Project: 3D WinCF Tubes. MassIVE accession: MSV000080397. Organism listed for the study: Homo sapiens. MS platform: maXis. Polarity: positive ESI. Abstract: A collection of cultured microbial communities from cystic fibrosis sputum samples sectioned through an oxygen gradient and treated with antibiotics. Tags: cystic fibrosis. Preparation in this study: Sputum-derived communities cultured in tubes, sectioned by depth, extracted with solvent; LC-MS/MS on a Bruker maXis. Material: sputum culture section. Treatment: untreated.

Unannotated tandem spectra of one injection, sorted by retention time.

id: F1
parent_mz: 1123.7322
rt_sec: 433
masses: [232.117, 319.223, 350.276, 433.796, 476.702, 505.428, 559.401, 564.291, 565.346, 565.406, 566.349, 567.347, 567.398, 567.436, 570.304, 581.326, 581.379, 581.495, 582.327, 582.378, 583.380, 597.334, 600.652, 628.512, 782.552, 787.504, 868.227, 1065.299]
heights: [10, 4, 6, 4, 4, 5, 7, 4, 100, 6, 27, 6, 4, 4, 4, 6, 47, 4, 4, 22, 8, 4, 4, 4, 4, 4, 4, 4]

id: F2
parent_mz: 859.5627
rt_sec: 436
masses: [120.058, 137.127, 138.057, 184.075, 186.024, 240.099, 353.310, 384.218, 441.339, 444.040, 512.194, 512.874, 512.928, 543.173, 563.260, 565.132, 565.347, 565.481, 565.572, 566.351, 567.348, 581.385, 603.544, 648.215, 673.591, 675.624, 734.852, 802.986]
heights: [10, 9, 9, 19, 8, 12, 9, 9, 8, 11, 9, 9, 8, 9, 8, 9, 100, 9, 9, 63, 10, 11, 8, 8, 8, 11, 8, 9]

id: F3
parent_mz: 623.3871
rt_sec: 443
masses: [77.036, 99.046, 115.064, 133.079, 144.061, 162.106, 231.219, 261.132, 270.068, 302.171, 320.180, 322.195, 322.241, 323.200, 324.177, 326.192, 341.083, 343.168, 343.219, 368.348, 389.351, 398.917, 462.295, 479.453, 523.351, 621.372, 621.439, 623.384]
heights: [8, 7, 10, 8, 9, 7, 9, 10, 9, 8, 21, 37, 8, 15, 27, 22, 7, 7, 7, 8, 7, 8, 9, 8, 19, 9, 8, 100]

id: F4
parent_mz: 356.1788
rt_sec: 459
masses: [84.970, 88.066, 104.985, 105.064, 120.036, 124.020, 138.030, 160.110, 161.069, 162.068, 171.054, 172.060, 179.177, 183.150, 194.097, 195.100, 201.068, 205.040, 206.042, 254.131, 280.138, 281.114, 289.102, 296.154, 312.321, 314.361, 340.349, 341.358]
heights: [12, 10, 11, 10, 9, 13, 11, 12, 11, 17, 9, 15, 12, 10, 100, 15, 12, 45, 12, 9, 10, 10, 11, 16, 10, 9, 11, 10]

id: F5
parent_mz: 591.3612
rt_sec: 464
masses: [104.101, 134.996, 164.928, 259.057, 263.775, 282.158, 288.150, 298.307, 306.175, 308.184, 309.202, 311.190, 317.754, 331.275, 346.238, 362.927, 375.320, 414.268, 416.825, 418.372, 435.171, 458.912, 504.323, 505.106, 524.276, 574.339, 589.388, 591.357]
heights: [12, 11, 12, 11, 13, 15, 14, 15, 12, 25, 12, 11, 11, 11, 15, 16, 14, 12, 14, 14, 14, 12, 13, 12, 11, 17, 12, 100]

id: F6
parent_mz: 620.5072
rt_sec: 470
masses: [100.004, 116.075, 159.054, 176.827, 184.096, 188.025, 189.021, 194.108, 243.115, 261.125, 262.138, 266.257, 278.809, 293.203, 321.240, 322.269, 323.271, 343.204, 359.094, 369.199, 372.365, 411.138, 449.208, 486.359, 521.331, 525.375, 526.378, 618.190]
heights: [5, 5, 5, 4, 7, 5, 4, 4, 4, 11, 4, 4, 4, 4, 100, 81, 19, 4, 4, 4, 4, 5, 4, 5, 5, 15, 8, 4]

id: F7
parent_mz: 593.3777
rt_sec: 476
masses: [94.950, 97.033, 106.047, 128.027, 144.063, 169.113, 187.151, 290.171, 292.835, 297.243, 298.114, 308.181, 309.190, 310.374, 336.232, 339.378, 438.395, 439.195, 474.274, 488.364, 503.794, 506.354, 507.343, 533.161, 537.443, 563.338, 575.363, 593.376]
heights: [8, 8, 8, 13, 8, 8, 11, 9, 9, 10, 10, 40, 22, 8, 9, 9, 9, 10, 10, 8, 10, 20, 8, 8, 8, 9, 17, 100]

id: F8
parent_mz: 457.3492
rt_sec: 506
masses: [91.047, 109.096, 130.058, 213.111, 214.081, 216.125, 228.104, 249.039, 249.227, 264.259, 279.137, 288.180, 305.143, 318.084, 341.307, 358.243, 370.342, 381.115, 381.301, 390.336, 392.327, 399.263, 403.332, 413.265, 438.341, 442.387, 455.405, 457.350]
heights: [11, 15, 20, 7, 11, 10, 9, 14, 7, 13, 8, 11, 8, 12, 10, 9, 13, 10, 7, 8, 9, 9, 7, 9, 8, 9, 12, 100]

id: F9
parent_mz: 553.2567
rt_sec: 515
masses: [80.940, 119.080, 133.077, 135.077, 136.049, 173.073, 211.035, 255.137, 282.332, 315.286, 321.283, 329.772, 331.228, 351.216, 364.281, 385.232, 409.362, 410.313, 419.179, 469.124, 478.327, 495.534, 511.358, 516.328, 535.413, 539.376, 550.623, 553.256]
heights: [6, 6, 7, 9, 7, 5, 8, 6, 7, 6, 5, 6, 7, 5, 5, 5, 7, 5, 18, 5, 6, 6, 5, 6, 5, 5, 6, 100]

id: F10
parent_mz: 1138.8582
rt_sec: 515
masses: [184.072, 247.120, 314.270, 426.959, 587.238, 599.532, 617.987, 621.342, 648.610, 659.157, 660.530, 719.756, 723.476, 724.496, 750.546, 758.560, 760.605, 761.685, 782.568, 782.633, 782.650, 783.570, 784.570, 785.561, 791.542, 810.595, 824.659, 832.584]
heights: [5, 7, 6, 5, 5, 4, 5, 4, 5, 4, 4, 4, 8, 5, 4, 5, 5, 6, 100, 7, 5, 60, 26, 6, 4, 7, 6, 4]

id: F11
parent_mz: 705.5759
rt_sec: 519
masses: [95.078, 163.146, 171.088, 184.069, 185.077, 215.126, 265.243, 279.264, 337.202, 339.285, 343.293, 347.286, 350.308, 364.282, 365.129, 365.288, 365.967, 368.375, 369.302, 376.295, 379.265, 462.290, 547.402, 563.534, 565.556, 605.549, 606.563, 697.878]
heights: [9, 10, 9, 28, 9, 9, 9, 8, 8, 21, 8, 8, 10, 100, 12, 14, 8, 8, 11, 8, 10, 9, 9, 14, 15, 12, 13, 9]

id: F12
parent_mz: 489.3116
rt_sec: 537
masses: [109.094, 133.102, 165.086, 174.071, 184.069, 195.148, 210.184, 213.108, 223.219, 227.198, 237.185, 264.270, 278.139, 358.319, 378.369, 413.310, 416.366, 419.044, 421.338, 424.314, 441.339, 445.231, 460.386, 461.176, 472.454, 486.324, 487.276, 489.312]
heights: [10, 9, 9, 13, 9, 10, 10, 12, 10, 8, 9, 10, 10, 10, 9, 9, 9, 10, 11, 8, 11, 9, 8, 11, 9, 10, 8, 100]
